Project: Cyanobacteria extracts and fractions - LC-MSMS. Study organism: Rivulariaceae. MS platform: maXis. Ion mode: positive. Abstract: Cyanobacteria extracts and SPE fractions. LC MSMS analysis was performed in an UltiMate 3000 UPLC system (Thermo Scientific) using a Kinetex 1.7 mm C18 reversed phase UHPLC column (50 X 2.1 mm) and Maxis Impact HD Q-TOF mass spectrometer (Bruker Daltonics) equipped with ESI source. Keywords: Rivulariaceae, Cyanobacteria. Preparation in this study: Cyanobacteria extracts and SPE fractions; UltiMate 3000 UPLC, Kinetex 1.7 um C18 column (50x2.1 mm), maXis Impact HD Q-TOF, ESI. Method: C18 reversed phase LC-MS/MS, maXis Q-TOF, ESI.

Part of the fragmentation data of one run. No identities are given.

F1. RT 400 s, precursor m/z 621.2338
472.221,30%
473.228,23%
474.237,89%
475.240,32%
477.986,10%
489.225,12%
490.232,20%
499.210,20%
500.215,27%
501.222,15%
517.221,10%
521.253,12%
532.208,29%
533.212,10%
534.224,89%
535.227,33%
538.255,35%
540.005,28%
561.213,18%
565.243,26%
619.219,26%
621.235,100%

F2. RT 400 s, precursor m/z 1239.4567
474.236,2%
534.224,3%
535.226,1%
619.219,19%
620.223,8%
621.234,100%
622.237,38%
623.241,7%
624.245,1%
625.266,3%

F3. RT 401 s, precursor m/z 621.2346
472.222,12%
473.228,16%
474.237,100%
475.241,35%
477.986,11%
489.224,14%
490.232,24%
491.235,8%
499.209,21%
500.216,31%
501.222,17%
517.220,12%
532.209,9%
534.224,97%
535.227,37%
536.232,7%
538.256,9%
540.004,26%
558.015,9%
561.213,17%
562.216,10%
621.234,89%

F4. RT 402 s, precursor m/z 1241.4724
474.237,2%
534.226,4%
535.227,2%
619.219,13%
620.226,5%
621.234,100%
622.237,40%
623.239,10%
624.243,1%
625.261,1%

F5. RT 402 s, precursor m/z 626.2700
451.204,7%
465.224,5%
466.233,7%
475.239,8%
476.242,14%
492.228,5%
493.257,6%
494.259,5%
503.238,5%
521.251,10%
536.231,16%
537.240,5%
538.254,27%
539.259,10%
541.006,12%
565.242,24%
566.249,10%
622.030,5%
623.031,100%
623.241,14%
624.036,32%
626.270,17%

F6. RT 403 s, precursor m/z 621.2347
393.964,19%
413.971,14%
415.966,13%
455.984,17%
472.221,17%
473.228,17%
474.236,66%
475.240,23%
475.989,23%
477.984,38%
490.233,18%
499.209,20%
500.215,19%
532.209,16%
534.223,77%
535.227,25%
540.004,100%
541.008,14%
558.015,33%
561.211,13%
619.221,15%
621.234,64%

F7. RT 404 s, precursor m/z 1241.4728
140.041,3%
373.146,2%
474.242,4%
532.223,4%
533.214,3%
534.227,4%
535.235,3%
562.220,2%
619.219,33%
620.224,17%
621.237,100%
622.237,46%
623.240,9%
624.248,3%

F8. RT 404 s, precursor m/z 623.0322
331.941,8%
351.953,7%
393.962,18%
413.971,12%
415.966,10%
455.982,18%
473.228,7%
474.238,29%
475.241,10%
475.989,17%
477.986,30%
489.224,6%
490.232,11%
499.211,6%
500.216,11%
534.224,36%
535.226,14%
540.004,84%
541.007,9%
558.016,25%
621.233,27%
623.032,100%

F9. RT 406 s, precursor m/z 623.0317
289.931,6%
331.943,9%
351.951,8%
393.964,20%
413.969,11%
415.966,11%
455.983,18%
457.978,5%
473.226,5%
474.239,16%
475.239,5%
475.988,21%
477.985,33%
490.229,4%
500.214,5%
534.224,19%
535.225,7%
540.004,89%
541.008,9%
558.016,28%
621.234,13%
623.031,100%

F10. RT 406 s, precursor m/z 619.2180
289.931,6%
331.944,10%
351.954,6%
393.964,20%
413.971,13%
415.966,15%
455.982,19%
457.980,7%
472.222,5%
473.227,5%
474.237,17%
475.989,21%
477.986,36%
478.983,5%
499.209,6%
532.210,8%
534.223,22%
535.224,7%
540.004,100%
541.008,10%
558.016,33%
619.216,7%

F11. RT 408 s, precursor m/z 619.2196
287.934,5%
289.932,6%
291.926,5%
329.950,5%
331.943,12%
351.950,6%
353.944,5%
393.964,22%
413.969,13%
415.965,14%
455.982,22%
457.979,7%
473.227,5%
474.236,11%
475.990,21%
477.986,43%
532.207,5%
534.224,15%
535.226,5%
540.003,100%
541.008,10%
558.015,35%

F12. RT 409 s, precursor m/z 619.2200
289.933,7%
331.943,9%
351.949,8%
353.946,4%
373.959,5%
393.963,23%
395.955,4%
413.972,12%
415.965,14%
455.983,20%
457.978,6%
472.222,4%
474.236,9%
475.990,23%
477.984,36%
532.208,4%
534.224,10%
535.227,4%
540.004,100%
541.006,10%
558.015,30%
619.223,3%

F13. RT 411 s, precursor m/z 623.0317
289.931,5%
291.926,4%
331.944,12%
351.951,7%
353.945,5%
393.964,15%
395.958,4%
413.970,14%
415.966,10%
455.983,18%
457.977,7%
475.989,21%
477.985,31%
478.984,5%
534.223,6%
540.004,91%
541.005,11%
558.015,30%
623.033,100%

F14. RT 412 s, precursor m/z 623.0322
125.966,4%
269.923,5%
289.930,6%
291.926,4%
329.947,4%
331.943,14%
351.950,8%
353.947,5%
373.953,4%
393.964,19%
395.960,5%
413.971,11%
415.964,14%
455.983,18%
457.979,6%
475.989,19%
477.986,36%
534.226,5%
540.004,89%
541.007,10%
558.016,28%
623.032,100%

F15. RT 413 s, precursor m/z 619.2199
287.937,4%
289.930,4%
291.928,5%
331.944,11%
351.951,7%
353.946,3%
373.958,4%
391.970,3%
393.962,16%
413.970,12%
415.967,13%
455.981,20%
457.979,5%
474.234,4%
475.988,20%
477.986,37%
478.981,3%
495.998,3%
534.225,6%
540.004,100%
541.004,7%
558.015,31%

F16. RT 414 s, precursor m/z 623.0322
287.936,4%
289.930,5%
331.944,11%
351.950,7%
353.948,5%
373.955,4%
393.964,17%
413.971,13%
415.966,13%
455.984,16%
457.978,4%
475.990,21%
477.985,34%
478.987,4%
540.005,93%
541.007,9%
558.015,30%
623.033,100%

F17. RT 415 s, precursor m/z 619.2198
245.923,4%
287.935,5%
289.932,6%
290.916,4%
329.947,4%
331.941,12%
351.950,8%
352.934,4%
353.945,5%
393.964,17%
413.970,14%
415.967,15%
416.953,4%
455.982,20%
457.978,7%
474.237,5%
475.990,25%
477.985,34%
534.226,5%
540.003,100%
541.004,9%
558.016,33%

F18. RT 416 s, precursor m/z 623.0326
287.937,5%
289.931,7%
290.915,4%
291.926,4%
331.943,11%
351.950,6%
353.947,5%
393.964,20%
413.971,13%
415.967,12%
455.983,17%
457.976,5%
475.989,18%
477.987,35%
540.004,87%
541.008,10%
558.015,26%
623.032,100%

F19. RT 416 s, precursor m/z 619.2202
269.926,5%
287.936,4%
289.929,5%
290.915,3%
329.947,3%
331.942,9%
333.937,4%
351.952,7%
373.957,4%
393.963,21%
395.961,3%
413.972,14%
415.965,15%
455.983,19%
457.978,5%
475.992,20%
477.985,40%
478.986,4%
534.225,4%
540.005,100%
541.004,10%
558.016,32%

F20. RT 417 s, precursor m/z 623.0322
125.967,4%
269.923,5%
274.919,4%
289.931,4%
290.914,4%
331.945,10%
351.952,10%
353.946,4%
393.964,16%
413.971,11%
415.967,13%
455.982,20%
457.978,5%
475.989,20%
477.986,33%
478.983,4%
534.224,4%
540.004,84%
541.007,10%
558.015,31%
623.031,100%

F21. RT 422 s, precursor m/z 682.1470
158.942,5%
168.912,5%
211.132,4%
534.139,4%
535.143,6%
536.145,4%
551.143,11%
553.135,4%
560.134,7%
561.134,5%
562.130,7%
578.128,12%
579.133,8%
580.131,11%
581.139,6%
595.137,100%
596.141,40%
597.136,43%
598.141,15%
614.093,4%
620.145,8%
621.125,4%

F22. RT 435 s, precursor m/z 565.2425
158.943,2%
226.936,1%
420.225,4%
452.215,4%
453.224,2%
475.249,2%
477.183,2%
477.263,4%
478.263,2%
492.209,6%
493.216,1%
493.258,3%
494.261,2%
503.240,27%
504.249,9%
505.222,2%
506.234,2%
521.252,21%
522.255,6%
537.249,6%
538.249,3%
565.243,100%

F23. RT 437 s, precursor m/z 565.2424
184.870,3%
282.265,3%
420.223,3%
452.213,8%
464.200,3%
475.241,4%
477.190,3%
477.256,5%
478.259,4%
492.213,9%
493.259,6%
503.241,26%
504.241,8%
505.233,4%
521.254,25%
522.251,13%
537.245,6%
538.250,8%
539.258,3%
562.125,5%
563.233,6%
565.244,100%

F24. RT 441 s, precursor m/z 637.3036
90.949,4%
184.870,4%
200.932,4%
226.862,5%
242.832,6%
521.227,3%
533.259,7%
550.198,4%
550.254,43%
551.254,19%
552.269,7%
595.258,80%
596.257,31%
597.263,10%
635.145,3%
637.304,100%

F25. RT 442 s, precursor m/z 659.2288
485.171,9%
519.236,13%
520.245,7%
526.173,7%
537.205,8%
538.210,8%
539.211,7%
555.213,13%
556.221,12%
557.215,10%
572.218,28%
573.218,15%
574.214,15%
581.192,7%
599.207,35%
600.204,17%
601.211,14%
602.209,7%
615.237,7%
641.213,13%
642.218,7%
659.229,100%

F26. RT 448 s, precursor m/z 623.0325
289.931,6%
331.943,10%
333.936,4%
351.951,6%
393.963,18%
413.970,11%
415.967,12%
455.983,19%
457.981,5%
475.989,22%
477.984,32%
478.981,4%
540.003,88%
541.008,11%
558.016,24%
623.031,100%

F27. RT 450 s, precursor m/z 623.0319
287.934,4%
289.932,6%
291.927,4%
331.943,8%
351.950,8%
353.945,4%
373.952,4%
393.964,19%
395.960,4%
413.970,14%
415.966,13%
455.981,17%
457.978,5%
475.991,15%
477.985,32%
540.004,79%
541.005,10%
558.015,28%
623.033,100%

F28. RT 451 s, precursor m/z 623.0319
269.923,4%
289.932,6%
331.944,9%
351.950,5%
353.947,4%
393.963,20%
395.959,4%
413.972,12%
415.965,12%
455.982,14%
457.978,4%
475.990,17%
477.985,28%
540.004,79%
541.007,8%
558.014,27%
623.031,100%

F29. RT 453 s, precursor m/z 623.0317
125.967,4%
287.935,4%
289.931,7%
291.926,4%
331.945,11%
351.951,6%
353.943,4%
393.963,18%
395.959,4%
413.970,13%
415.966,13%
455.982,15%
457.979,5%
475.989,19%
477.985,34%
478.982,4%
540.003,92%
541.006,13%
558.014,24%
559.016,4%
623.031,100%

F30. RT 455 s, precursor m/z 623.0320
289.933,5%
290.916,4%
291.927,4%
331.943,9%
351.950,7%
353.945,4%
393.963,17%
395.956,4%
413.971,12%
415.967,11%
455.983,14%
457.980,5%
475.988,20%
477.985,33%
478.984,4%
540.004,86%
541.005,9%
558.016,28%
623.032,100%

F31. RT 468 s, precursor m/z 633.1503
184.867,3%
224.055,1%
227.030,1%
284.803,1%
294.855,1%
299.053,1%
357.063,1%
633.151,100%

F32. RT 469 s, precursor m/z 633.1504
90.946,1%
184.868,1%
225.039,1%
226.937,1%
284.999,1%
342.992,1%
346.782,1%
355.058,1%
356.061,1%
357.059,1%
358.063,1%
359.059,1%
362.844,1%
633.150,100%

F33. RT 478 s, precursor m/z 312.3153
88.046,9%
100.048,4%
102.063,5%
177.071,4%
184.870,13%
268.289,9%
312.315,100%

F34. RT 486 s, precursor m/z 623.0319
269.923,5%
274.920,4%
289.931,4%
329.947,4%
331.944,11%
351.950,9%
352.935,4%
353.947,5%
373.955,4%
393.963,19%
395.959,5%
413.969,15%
415.967,11%
455.981,17%
457.977,5%
475.990,20%
477.985,34%
478.985,4%
540.003,84%
541.007,10%
558.014,25%
623.032,100%

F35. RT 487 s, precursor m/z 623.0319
269.924,4%
287.936,5%
289.932,7%
331.942,12%
333.938,4%
351.950,7%
353.945,4%
373.956,5%
393.964,17%
395.958,4%
413.971,11%
415.965,12%
455.983,20%
457.980,6%
475.989,17%
477.986,39%
478.986,4%
540.003,84%
541.005,8%
558.014,29%
623.031,100%

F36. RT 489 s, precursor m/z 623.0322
269.923,5%
274.918,4%
289.930,8%
290.916,5%
331.944,11%
351.950,9%
353.946,6%
393.963,20%
395.963,4%
413.970,12%
415.966,14%
416.954,4%
455.983,18%
457.982,4%
475.990,22%
477.985,33%
540.004,92%
541.004,10%
558.014,26%
559.018,4%
623.032,100%

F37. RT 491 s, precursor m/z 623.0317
289.932,6%
331.943,7%
333.939,4%
351.949,6%
393.962,21%
395.960,4%
413.968,12%
415.969,10%
455.983,18%
457.983,7%
475.991,18%
477.984,36%
540.003,81%
541.008,9%
558.015,25%
623.033,100%

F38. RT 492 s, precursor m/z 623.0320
289.932,4%
331.943,11%
351.950,7%
353.945,4%
393.962,17%
395.960,4%
413.970,12%
415.966,10%
455.983,16%
457.980,5%
475.989,19%
477.985,32%
540.004,80%
541.006,11%
558.015,25%
623.032,100%

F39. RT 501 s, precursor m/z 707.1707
80.918,1%
162.886,1%
184.870,4%
200.935,4%
223.051,2%
224.044,1%
226.935,1%
284.803,2%
285.801,2%
336.918,1%
346.781,1%
348.782,1%
355.061,1%
356.059,1%
357.059,3%
371.094,1%
506.687,1%
541.954,1%
663.460,1%
707.170,100%

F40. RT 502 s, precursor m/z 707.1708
169.032,1%
184.867,2%
223.045,1%
282.807,1%
284.798,1%
285.001,1%
285.999,1%
299.048,1%
343.014,1%
355.054,1%
356.060,1%
357.059,2%
358.059,1%
359.022,1%
361.012,1%
371.091,1%
373.086,1%
430.081,1%
431.083,1%
446.711,1%
551.330,1%
707.172,100%

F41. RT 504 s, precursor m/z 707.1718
80.918,4%
102.989,4%
107.941,4%
184.868,16%
200.932,10%
284.801,20%
342.762,4%
352.786,4%
361.026,4%
446.703,7%
707.169,100%

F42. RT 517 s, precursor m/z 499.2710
90.948,4%
107.940,3%
158.941,5%
162.888,4%
184.871,18%
252.859,5%
254.028,2%
284.802,7%
302.816,3%
499.272,100%

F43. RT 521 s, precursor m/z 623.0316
289.930,7%
290.917,5%
331.943,9%
351.949,9%
353.945,5%
393.965,21%
413.970,14%
415.965,13%
455.984,18%
457.978,8%
475.989,22%
477.985,40%
478.978,5%
540.004,90%
541.011,9%
558.015,31%
623.033,100%

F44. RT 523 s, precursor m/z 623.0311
289.930,6%
291.926,4%
331.944,10%
351.952,6%
353.945,5%
393.962,19%
413.970,12%
415.965,13%
455.983,18%
475.989,20%
477.985,34%
478.987,4%
540.004,81%
541.008,11%
558.015,23%
559.017,4%
623.031,100%

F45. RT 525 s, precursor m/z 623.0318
269.924,4%
287.932,4%
291.927,4%
309.939,4%
329.946,4%
331.942,11%
349.954,4%
351.955,7%
353.949,4%
393.964,20%
395.965,4%
413.971,10%
415.967,13%
455.983,16%
457.979,5%
475.989,18%
477.985,26%
540.004,81%
541.004,8%
558.014,26%
559.015,4%
623.032,100%

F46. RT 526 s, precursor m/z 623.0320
125.965,4%
269.922,5%
289.931,5%
290.914,4%
291.930,4%
329.949,4%
331.945,11%
351.951,6%
353.946,6%
393.964,22%
413.971,14%
415.968,15%
455.981,18%
457.981,5%
475.990,20%
477.985,33%
540.004,88%
541.005,10%
558.015,28%
623.031,100%

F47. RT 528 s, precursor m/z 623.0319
269.923,3%
289.930,6%
291.928,4%
331.944,9%
333.938,4%
351.951,4%
353.948,4%
373.954,4%
393.963,19%
413.970,13%
415.966,14%
455.982,16%
457.974,4%
475.990,21%
477.985,32%
540.004,88%
541.005,8%
558.014,26%
623.032,100%

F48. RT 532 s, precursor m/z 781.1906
184.874,1%
200.931,1%
208.875,1%
223.050,1%
225.034,2%
226.936,1%
284.801,2%
284.999,1%
285.805,1%
299.052,3%
300.048,1%
342.760,1%
352.793,2%
355.057,3%
356.060,4%
357.057,1%
358.061,2%
359.019,1%
360.017,2%
373.091,2%
410.754,1%
781.190,100%

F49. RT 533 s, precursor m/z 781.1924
184.869,24%
200.933,5%
216.905,8%
226.936,7%
274.877,5%
284.800,37%
285.001,5%
285.801,10%
320.858,5%
342.768,11%
346.776,8%
352.789,5%
359.019,5%
410.762,6%
410.844,5%
504.670,5%
668.583,5%
781.190,100%

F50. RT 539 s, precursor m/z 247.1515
107.033,11%
124.062,100%
125.063,6%
135.945,5%
148.065,11%
165.096,9%

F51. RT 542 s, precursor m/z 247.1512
83.029,8%
107.034,12%
124.062,100%
135.949,8%
148.064,28%
175.026,5%
228.217,5%

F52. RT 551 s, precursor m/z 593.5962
90.946,3%
107.938,2%
184.869,6%
190.886,5%
190.954,1%
226.935,2%
242.836,1%
252.857,1%
284.805,2%
286.795,2%
302.817,1%
309.317,19%
310.299,100%
310.369,3%
311.303,23%
312.315,2%
313.313,2%
320.854,2%
327.329,23%
328.333,9%
340.189,1%
593.597,6%

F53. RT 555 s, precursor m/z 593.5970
90.947,5%
107.939,3%
162.885,1%
184.869,4%
190.950,1%
204.043,2%
218.905,1%
226.939,2%
233.102,2%
252.860,2%
258.956,1%
282.267,3%
284.798,2%
309.314,27%
310.300,100%
311.304,20%
312.303,2%
327.326,32%
328.330,6%
328.994,2%
338.329,2%
593.594,6%

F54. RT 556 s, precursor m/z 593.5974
90.947,3%
132.966,1%
158.941,2%
161.001,1%
184.868,3%
189.032,2%
206.875,1%
226.935,1%
282.269,2%
284.799,4%
299.292,2%
309.317,23%
309.962,1%
310.300,100%
311.303,21%
318.121,1%
327.326,27%
328.333,6%
338.334,3%
339.188,1%
341.195,1%
593.595,10%

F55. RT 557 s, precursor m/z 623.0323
125.965,5%
289.929,5%
290.914,7%
291.926,5%
331.943,11%
351.952,7%
353.945,6%
373.955,5%
393.963,21%
395.958,4%
413.973,13%
415.966,12%
455.983,15%
457.978,7%
475.989,25%
477.985,37%
478.976,5%
540.005,88%
541.005,15%
558.013,31%
559.012,5%
623.032,100%

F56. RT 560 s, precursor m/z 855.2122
90.946,2%
216.904,3%
223.048,6%
226.935,4%
284.803,3%
284.993,3%
286.000,3%
299.048,4%
300.050,4%
301.049,2%
343.007,2%
355.060,17%
356.059,14%
357.060,9%
360.020,5%
361.018,4%
371.088,4%
373.097,2%
374.084,3%
429.084,3%
430.087,3%
855.211,100%

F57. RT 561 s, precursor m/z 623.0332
158.943,4%
216.907,4%
269.921,4%
284.800,4%
289.932,9%
331.944,10%
333.940,5%
351.953,7%
353.947,4%
373.954,4%
393.963,22%
411.974,4%
413.970,13%
415.967,12%
455.983,14%
457.978,4%
475.989,20%
477.983,37%
540.003,87%
541.008,11%
558.017,23%
623.033,100%

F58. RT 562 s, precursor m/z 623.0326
269.925,4%
287.935,6%
289.929,6%
291.927,5%
331.945,16%
351.951,9%
353.945,5%
373.958,5%
391.972,4%
393.964,20%
395.958,5%
413.973,12%
415.964,12%
455.981,13%
457.987,8%
475.990,24%
477.984,33%
478.988,4%
540.003,78%
541.006,10%
558.016,31%
623.032,100%

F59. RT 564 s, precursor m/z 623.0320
158.942,5%
216.905,4%
269.927,4%
284.806,3%
289.930,5%
331.941,11%
351.949,7%
352.936,4%
353.943,5%
393.962,14%
395.960,4%
413.970,9%
415.965,10%
455.984,15%
457.980,5%
475.988,16%
477.987,23%
540.003,67%
541.004,10%
558.018,24%
559.025,3%
623.030,100%

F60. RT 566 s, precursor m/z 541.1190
90.947,2%
147.040,1%
149.026,2%
158.943,2%
167.035,4%
200.933,2%
226.941,2%
232.861,1%
239.077,2%
264.255,2%
281.036,2%
282.265,3%
283.040,3%
283.265,3%
284.283,1%
299.046,4%
300.055,3%
301.052,6%
361.017,2%
417.025,2%
498.279,1%
541.119,100%

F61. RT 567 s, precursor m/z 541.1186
147.042,1%
149.020,2%
158.940,1%
167.033,1%
184.873,1%
200.933,1%
241.074,1%
256.250,1%
281.037,1%
282.036,1%
282.264,1%
283.034,1%
283.271,1%
299.048,2%
300.054,3%
301.047,7%
302.049,2%
345.964,1%
346.961,1%
417.020,1%
498.272,1%
541.119,100%

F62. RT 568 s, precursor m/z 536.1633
147.042,15%
149.023,23%
150.023,6%
167.033,24%
184.870,6%
223.045,7%
225.026,11%
239.081,20%
281.038,39%
282.037,12%
282.267,19%
283.030,6%
299.050,100%
299.295,7%
300.053,28%
301.047,10%
326.956,9%
344.968,19%
359.024,10%
415.032,20%
416.028,9%
417.031,10%

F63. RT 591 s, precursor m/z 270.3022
102.102,5%
186.202,40%
226.239,14%
227.242,5%
270.303,100%
